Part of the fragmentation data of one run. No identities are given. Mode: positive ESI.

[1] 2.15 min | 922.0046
mass/charge,rel. int.
790.0074,80
922.0071,1000

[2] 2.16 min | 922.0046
mass/charge,rel. int.
431.9426,104
431.9999,9
564.9718,19
584.9617,44
677.9839,17
776.7036,44
789.9913,95
804.0627,32
922.0065,1000

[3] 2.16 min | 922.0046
mass/charge,rel. int.
212.9153,48
258.9565,29
321.9267,27
339.9548,155
342.9119,240
433.9429,67
565.9552,49
657.9642,84
660.9026,66
675.9681,45
677.9685,170
678.9902,49
789.9822,268
790.9735,255
922.0077,1000

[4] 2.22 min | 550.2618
mass/charge,rel. int.
394.8165,67
415.8166,67
417.4196,75
446.6766,111
495.7676,81
505.7063,90
513.7313,84
550.2615,1000

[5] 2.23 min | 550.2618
mass/charge,rel. int.
57.0803,40
361.1868,161
414.1873,83
459.7034,199
485.8585,30
550.2612,1000

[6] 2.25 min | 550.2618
mass/charge,rel. int.
243.1229,93
397.7717,141
486.2329,161
521.7017,12
522.2662,29
550.2587,1000

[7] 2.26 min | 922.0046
mass/charge,rel. int.
167.9401,39
460.5461,91
677.9774,98
689.6443,58
758.4838,48
789.9847,115
829.1742,137
829.2760,15
922.0038,1000

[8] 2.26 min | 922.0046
mass/charge,rel. int.
227.9254,52
229.9222,165
321.9280,204
351.9331,52
368.9797,74
451.9478,53
454.9276,100
505.9542,125
527.7286,133
545.9539,231
574.2413,82
597.2902,125
631.2617,119
658.9744,76
677.9733,157
707.9742,182
789.9884,508
922.0078,1000

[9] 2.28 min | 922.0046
mass/charge,rel. int.
175.9875,174
229.9183,52
238.9526,202
321.9270,96
342.9169,95
495.9692,45
553.6634,30
563.9653,20
565.9639,102
566.9476,57
658.9684,64
675.9842,44
677.9858,237
789.9888,205
790.9896,182
922.0079,1000

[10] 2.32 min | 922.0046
mass/charge,rel. int.
238.9563,59
303.9684,29
788.2955,62
922.0067,1000

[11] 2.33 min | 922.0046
mass/charge,rel. int.
193.1072,165
229.9252,114
434.9444,82
452.9284,424
538.7681,65
543.9597,140
545.9552,114
565.9708,111
677.9773,262
678.9724,52
789.9868,1000
790.2191,65
790.8492,41
790.9895,178
922.0089,518

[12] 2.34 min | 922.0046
mass/charge,rel. int.
878.0468,21
893.7873,113
906.5504,36
922.0074,1000

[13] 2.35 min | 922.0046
mass/charge,rel. int.
65.0184,256
167.9373,146
295.9156,52
299.9223,237
320.9153,96
321.9320,117
339.9381,139
341.9334,76
433.9307,101
453.9452,227
461.9877,124
561.9664,192
565.9653,257
627.9744,80
677.9678,126
785.2842,35
789.9852,283
922.0060,1000

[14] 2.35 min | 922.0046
mass/charge,rel. int.
565.9717,31
789.4184,86
789.9853,44
914.3956,81
922.0083,1000

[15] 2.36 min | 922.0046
mass/charge,rel. int.
65.0211,120
139.0138,197
154.9948,221
155.9826,186
340.9172,302
415.4071,136
431.9531,72
462.9800,71
525.9485,226
565.9584,133
675.9734,120
677.9762,162
678.9644,218
789.9905,245
792.0271,50
824.3092,82
906.3848,126
922.0066,1000

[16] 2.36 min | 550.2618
mass/charge,rel. int.
218.0641,479
263.9778,295
347.1524,350
356.6825,525
392.1555,298
436.7510,43
478.2381,859
522.2664,1000
522.3206,71
523.2701,476
550.2670,719

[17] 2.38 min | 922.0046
mass/charge,rel. int.
135.9763,101
511.2537,49
769.9924,20
834.3774,16
922.0039,1000

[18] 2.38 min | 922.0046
mass/charge,rel. int.
586.9468,27
677.9814,131
790.0334,16
791.9882,36
922.0058,1000

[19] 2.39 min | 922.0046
mass/charge,rel. int.
95.0083,653
138.0554,175
176.9711,199
216.9541,626
229.9216,159
321.9291,283
345.9743,256
433.9427,87
454.9277,168
563.9603,235
566.9451,330
654.0950,131
675.9764,184
677.9723,597
678.9631,87
789.9918,278
807.9768,169
922.0112,1000

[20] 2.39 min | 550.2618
mass/charge,rel. int.
133.0872,117
139.0710,81
313.1238,83
467.7933,289
506.2290,36
550.2660,1000

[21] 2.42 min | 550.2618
mass/charge,rel. int.
89.0587,356
189.1048,16
550.2642,1000

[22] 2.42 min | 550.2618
mass/charge,rel. int.
261.1300,119
274.1477,85
333.7770,169
423.7849,528
425.2091,211
429.1058,531
439.2237,51
464.7762,126
478.2402,256
493.2021,132
506.2369,108
507.2388,625
507.2851,36
522.2659,1000
523.0695,90
523.2651,182
550.2592,357

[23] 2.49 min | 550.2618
mass/charge,rel. int.
229.1548,143
334.8333,68
550.2629,1000

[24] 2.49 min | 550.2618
mass/charge,rel. int.
134.0022,363
151.1184,143
335.1306,302
335.1557,51
349.1875,117
375.1872,82
402.1761,533
441.1952,175
458.2144,70
478.2386,1000
480.3982,89
506.2290,85
508.2414,73
522.2745,110
550.2661,457

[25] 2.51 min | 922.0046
mass/charge,rel. int.
787.9153,39
789.9944,76
803.5897,26
858.3423,71
878.1292,26
922.0057,1000

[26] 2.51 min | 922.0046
mass/charge,rel. int.
68.9686,20
454.9257,94
677.9743,91
748.1835,159
789.9853,78
845.3878,29
880.7261,50
922.0069,1000

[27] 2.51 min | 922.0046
mass/charge,rel. int.
330.9628,65
331.9813,91
453.9478,280
454.9323,241
515.9628,178
545.9551,571
563.9645,89
565.9551,82
568.6866,87
649.9630,95
675.9781,346
677.9735,462
678.1121,64
787.7934,66
789.9868,783
791.0007,37
922.0101,1000

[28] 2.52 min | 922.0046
mass/charge,rel. int.
168.0640,149
456.1710,8
790.9921,91
808.2852,88
861.1180,25
864.2015,40
869.3644,41
922.0039,1000

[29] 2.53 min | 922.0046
mass/charge,rel. int.
176.9570,145
267.0086,160
319.9323,72
348.9680,191
441.9878,207
454.9250,66
471.9528,196
546.1588,57
546.9384,504
565.9593,59
574.9938,187
677.9756,373
678.9733,526
789.9916,386
790.9908,182
791.0887,49
807.9991,71
922.0071,1000

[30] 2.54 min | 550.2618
mass/charge,rel. int.
454.7962,78
486.7550,272
541.2969,65
550.2620,1000

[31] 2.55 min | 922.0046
mass/charge,rel. int.
432.9366,47
654.2500,36
677.9855,26
789.9861,100
825.9509,160
922.0085,1000

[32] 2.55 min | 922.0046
mass/charge,rel. int.
90.9983,460
93.0153,104
175.9876,51
177.9851,278
229.9192,751
236.9570,432
321.9330,81
341.9327,94
543.9592,253
626.2781,67
649.9766,104
677.9827,1000
695.9844,368
789.9844,583
922.0095,858

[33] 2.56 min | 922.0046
mass/charge,rel. int.
370.9785,43
789.9942,90
920.0294,10
922.0030,1000

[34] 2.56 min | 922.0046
mass/charge,rel. int.
247.9362,60
269.9357,54
321.9236,214
337.1880,41
789.9944,26
892.3772,125
922.0107,1000

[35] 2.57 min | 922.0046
mass/charge,rel. int.
250.9107,25
677.9597,114
769.9828,24
789.9825,126
790.5761,37
853.3967,30
922.0045,1000

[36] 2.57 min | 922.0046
mass/charge,rel. int.
271.6964,67
279.9468,172
297.9636,63
321.9268,181
328.9661,77
351.9785,110
547.9545,70
564.9471,77
565.9583,172
567.9438,158
631.6195,96
677.9781,147
758.3505,160
789.9791,408
790.9819,213
799.4528,24
922.0049,1000

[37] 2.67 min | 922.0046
mass/charge,rel. int.
436.1643,36
789.9947,119
829.9445,188
922.0050,1000

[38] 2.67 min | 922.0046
mass/charge,rel. int.
127.0554,59
155.9808,265
321.9290,55
330.9651,51
350.9628,149
405.3882,33
433.9486,58
453.9474,64
454.9337,73
565.9584,374
655.9894,68
677.9799,349
678.9553,256
735.2776,159
769.9828,161
789.9847,532
790.9910,57
922.0091,1000

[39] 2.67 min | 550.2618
mass/charge,rel. int.
489.2172,76
513.6543,286
513.6998,14
550.2650,1000

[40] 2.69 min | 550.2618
mass/charge,rel. int.
184.0723,36
310.1119,20
550.2602,1000

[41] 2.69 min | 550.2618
mass/charge,rel. int.
214.9168,348
262.1530,382
274.1139,665
449.7890,56
475.1476,434
493.2021,168
506.2431,908
506.3854,181
508.1777,68
508.2404,341
522.2106,192
522.2727,1000
550.2590,488

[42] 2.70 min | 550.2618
mass/charge,rel. int.
360.8089,127
446.3224,29
514.7800,108
550.2621,1000

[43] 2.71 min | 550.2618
mass/charge,rel. int.
416.8032,63
485.7213,103
504.7935,236
507.7159,19
534.2452,16
550.2607,1000

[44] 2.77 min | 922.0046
mass/charge,rel. int.
624.3301,16
670.1728,72
677.9782,24
718.5957,59
789.9918,26
792.6989,85
814.1528,17
922.0071,1000

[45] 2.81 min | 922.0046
mass/charge,rel. int.
149.9476,69
221.9479,20
566.9399,133
789.9895,24
792.9473,108
801.3158,115
922.0112,1000

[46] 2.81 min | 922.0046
mass/charge,rel. int.
236.9551,149
250.9055,102
267.0141,73
434.9379,132
451.9503,67
454.9546,57
463.9600,81
582.1662,58
677.9737,182
678.9541,77
703.1456,108
737.1796,107
769.9828,74
789.9855,158
791.9812,227
922.0071,1000

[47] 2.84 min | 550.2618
mass/charge,rel. int.
231.1052,90
271.0609,42
327.2037,68
550.2633,1000

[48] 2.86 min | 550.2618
mass/charge,rel. int.
475.0439,179
550.2610,1000

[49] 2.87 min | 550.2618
mass/charge,rel. int.
359.1672,116
533.7736,59
550.2611,1000

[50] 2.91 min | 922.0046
mass/charge,rel. int.
430.9172,41
877.9304,107
922.0045,1000

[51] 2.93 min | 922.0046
mass/charge,rel. int.
786.0144,22
789.9650,14
879.8291,36
922.0047,1000

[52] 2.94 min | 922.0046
mass/charge,rel. int.
155.9803,106
228.9109,163
433.9449,47
543.9601,127
650.6601,19
789.9884,113
807.9955,120
906.9376,79
922.0137,1000

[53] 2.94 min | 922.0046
mass/charge,rel. int.
125.9905,282
238.0078,64
258.9613,71
319.9369,46
335.0952,128
342.9371,173
426.1635,203
453.9471,60
502.9906,57
545.9492,208
565.9558,296
570.1119,85
677.9695,793
679.8868,84
718.3920,71
789.9787,303
790.9844,124
922.0068,1000

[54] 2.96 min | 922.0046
mass/charge,rel. int.
229.9181,53
330.9574,54
433.9376,75
462.9900,108
543.9598,175
565.9634,129
590.2346,241
720.5828,37
750.6375,45
922.0020,1000

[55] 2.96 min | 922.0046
mass/charge,rel. int.
93.0142,123
111.9734,358
228.9077,118
248.9193,63
248.9996,41
321.9248,282
563.3031,27
565.9572,253
574.0241,13
587.9493,68
604.7505,29
677.9584,60
678.9812,34
789.9858,677
790.9744,69
791.9785,64
855.9657,76
922.0034,1000

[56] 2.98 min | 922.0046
mass/charge,rel. int.
416.2135,43
507.1677,5
565.9557,149
678.9449,44
678.9965,7
713.7947,15
787.7293,128
887.9089,200
887.9703,11
922.0058,1000

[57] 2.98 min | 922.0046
mass/charge,rel. int.
95.0083,240
106.9636,170
113.9897,194
167.9381,138
299.9337,161
306.9318,72
321.9288,98
341.9351,103
353.1472,107
549.0943,31
565.1296,198
565.9577,111
574.0106,55
677.9795,143
769.9819,23
789.9851,336
848.4496,131
922.0061,1000

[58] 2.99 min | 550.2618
mass/charge,rel. int.
484.7575,92
522.2571,57
533.6992,43
550.2583,1000

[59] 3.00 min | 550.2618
mass/charge,rel. int.
71.0503,232
152.9482,414
165.0483,521
233.0574,252
286.8484,439
359.1868,182
380.1711,140
389.1810,452
402.2043,342
421.2138,917
426.1693,128
433.1638,566
478.2375,399
504.2593,166
506.2449,307
507.2391,204
522.2601,722
550.2664,1000

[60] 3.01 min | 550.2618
mass/charge,rel. int.
79.0529,212
236.9212,192
288.1311,70
349.1882,239
409.1962,31
415.4766,126
421.1764,328
422.2186,124
427.1744,68
437.1592,92
459.9810,71
478.2396,530
483.2048,43
486.2275,178
506.2371,188
507.2382,167
523.2705,127
550.2598,1000

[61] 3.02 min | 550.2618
mass/charge,rel. int.
478.2375,27
504.6668,60
506.2292,55
522.2712,49
531.1768,281
532.6877,76
550.2628,1000

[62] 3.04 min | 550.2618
mass/charge,rel. int.
102.0675,207
519.6726,31
534.7310,123
550.2617,1000

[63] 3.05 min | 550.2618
mass/charge,rel. int.
244.1050,26
300.8398,70
375.2010,79
486.7484,27
506.8214,157
507.2309,40
522.2670,38
550.2604,1000

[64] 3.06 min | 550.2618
mass/charge,rel. int.
396.7872,68
504.7292,58
506.2311,128
550.2611,1000

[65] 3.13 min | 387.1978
mass/charge,rel. int.
133.0873,72
149.0070,24
240.8936,9
372.2307,47
387.1972,1000

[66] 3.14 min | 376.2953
mass/charge,rel. int.
159.4266,37
242.8639,154
376.2961,1000

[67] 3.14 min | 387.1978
mass/charge,rel. int.
170.1365,64
302.8151,215
340.8029,118
387.2008,1000

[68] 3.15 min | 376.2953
mass/charge,rel. int.
126.9459,175
158.0438,170
334.7741,55
376.2959,1000

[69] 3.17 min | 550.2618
mass/charge,rel. int.
550.2604,1000
550.3513,62
550.5759,23

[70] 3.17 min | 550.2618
mass/charge,rel. int.
154.0852,995
216.1111,331
265.1323,487
303.1269,771
336.1490,297
349.1820,795
370.8180,211
458.8181,492
486.2284,705
486.2851,462
505.4704,369
506.2426,452
507.1207,208
508.2346,505
522.1938,672
522.2629,432
524.2697,1000
550.2684,802

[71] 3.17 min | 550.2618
mass/charge,rel. int.
205.0973,579
227.1129,692
248.0960,538
290.3126,1000
318.1369,305
322.1544,676
324.1367,460
338.1547,380
381.1880,339
448.1977,43

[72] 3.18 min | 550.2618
mass/charge,rel. int.
104.1041,98
207.0886,70
451.7419,44
550.2606,1000

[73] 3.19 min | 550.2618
mass/charge,rel. int.
162.0623,131
226.1626,198
237.1088,239
263.1555,94
300.1270,83
404.1890,40
464.1914,118
478.2450,329
506.2368,86
507.2381,107
508.2404,65
522.2578,71
523.2740,25
524.2442,191
550.2614,1000

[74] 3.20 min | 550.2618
mass/charge,rel. int.
184.0721,85
354.8540,86
391.1733,120
391.1958,16
428.0437,94
463.3005,186
485.3157,83
529.7173,184
546.8894,90
550.2590,1000

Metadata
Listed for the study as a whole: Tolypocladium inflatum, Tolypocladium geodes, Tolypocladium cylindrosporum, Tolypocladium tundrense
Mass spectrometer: 6545 Q-TOF LC/MS
Study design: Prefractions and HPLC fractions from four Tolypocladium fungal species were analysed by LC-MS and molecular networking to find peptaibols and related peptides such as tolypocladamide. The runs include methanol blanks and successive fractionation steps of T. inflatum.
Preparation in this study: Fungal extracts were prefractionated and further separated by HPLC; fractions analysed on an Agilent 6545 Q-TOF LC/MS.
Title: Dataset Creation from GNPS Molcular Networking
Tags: fungi, peptaibols, peptaibiotics, tolypocladamide
MassIVE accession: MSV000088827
